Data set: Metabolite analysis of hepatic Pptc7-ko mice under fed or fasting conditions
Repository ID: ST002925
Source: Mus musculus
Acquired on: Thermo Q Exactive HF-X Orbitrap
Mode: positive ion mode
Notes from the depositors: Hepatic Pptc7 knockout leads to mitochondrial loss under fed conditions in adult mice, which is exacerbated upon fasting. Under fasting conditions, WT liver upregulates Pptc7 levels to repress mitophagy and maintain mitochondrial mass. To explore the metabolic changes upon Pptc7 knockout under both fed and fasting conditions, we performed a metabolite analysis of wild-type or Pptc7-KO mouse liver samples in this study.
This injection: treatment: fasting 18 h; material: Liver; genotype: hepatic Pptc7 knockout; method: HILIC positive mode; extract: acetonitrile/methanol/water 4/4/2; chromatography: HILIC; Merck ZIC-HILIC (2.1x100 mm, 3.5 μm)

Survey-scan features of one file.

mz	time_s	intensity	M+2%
393.2085	35	2.6e6	-
283.1745	35	2.2e6	-
437.2342	35	2.2e6	-
481.2608	35	2.1e6	-
361.2728	35	1.9e6	-
525.2871	35	1.8e6	-
432.2793	35	1.6e6	-
476.3057	35	1.6e6	-
520.3318	35	9.6e5	-
603.2915	35	8.8e5	-
621.3022	35	7.0e5	-
697.3605	35	6.4e5	-
604.3526	35	5.4e5	-
349.1824	36	2.5e6	-
569.3131	36	1.1e6	-
609.3080	36	7.4e5	-
653.3343	36	7.4e5	-
648.3786	36	6.3e5	-
652.4110	36	5.8e5	-
583.3227	36	5.3e5	-
741.3865	36	4.9e5	-
657.3655	36	4.2e5	-
643.2840	36	3.7e5	-
424.3027	36	3.4e5	-
742.5358	36	3.2e6	-
256.1748	36	2.5e6	-
332.3152	36	1.5e6	-
564.3578	36	1.3e6	-
814.5328	36	1.2e6	-
745.5553	36	1.0e6	-
445.3387	36	1.0e6	-
369.1601	36	9.6e5	-
375.1679	36	8.9e5	-
888.5663	36	8.5e5	-
570.2321	36	8.4e5	-
608.3838	36	8.2e5	-
346.3307	36	7.6e5	-
196.1257	36	7.3e5	-
270.3148	36	5.8e5	-
284.9718	36	5.7e5	-
390.2969	36	5.6e5	-
692.4054	36	5.4e5	-
288.1540	36	5.4e5	-
409.1612	36	5.3e5	-
475.3495	36	5.2e5	-
297.2165	36	5.0e5	-
724.5259	36	4.7e5	-
735.3335	36	4.5e5	-
736.4310	36	4.4e5	-
408.2856	36	4.0e5	-
388.2813	36	3.8e5	-
812.4442	36	3.5e5	-
885.5443	36	3.1e5	-
332.3303	37	3.0e6	-
909.5442	37	2.5e6	17
318.2995	37	2.3e6	-
365.1563	37	2.2e6	-
210.0790	37	2.1e6	-
560.2618	37	1.2e6	-
233.0780	37	9.1e5	-
858.5227	37	8.3e5	-
813.5468	37	4.5e5	-
248.0380	37	4.4e5	-
223.1412	37	4.1e5	-
121.0317	37	4.0e5	-
360.3617	37	3.9e5	-
374.3620	37	3.4e5	-
232.0609	38	3.3e6	-
395.1668	38	9.5e5	-
256.2993	38	8.5e5	-
339.1703	38	7.5e5	-
251.1804	38	5.0e5	-
243.1198	38	4.9e5	-
137.0706	38	4.1e5	-
375.3056	38	3.5e5	-
619.2713	38	3.2e5	-
290.2682	38	3.5e6	-
186.9950	38	2.4e6	-
744.5518	38	2.2e6	-
199.9986	38	2.1e6	-
788.5160	38	2.0e6	-
181.0281	38	2.0e6	-
738.5045	38	1.7e6	-
284.1999	38	1.0e6	-
554.2572	38	9.6e5	-
268.9978	38	9.3e5	-
851.3956	38	6.4e5	-
687.4409	38	6.3e5	-
199.0008	38	5.8e5	-
383.1433	38	5.7e5	-
808.4789	38	5.4e5	-
222.0545	38	4.4e5	-
481.2188	38	4.0e5	-
273.1303	38	3.4e5	-
760.4857	38	3.3e5	-
278.2085	38	2.8e5	-
165.0506	39	1.5e6	-
337.1039	39	1.1e6	-
812.5144	39	1.1e6	-
376.3177	39	9.0e5	-
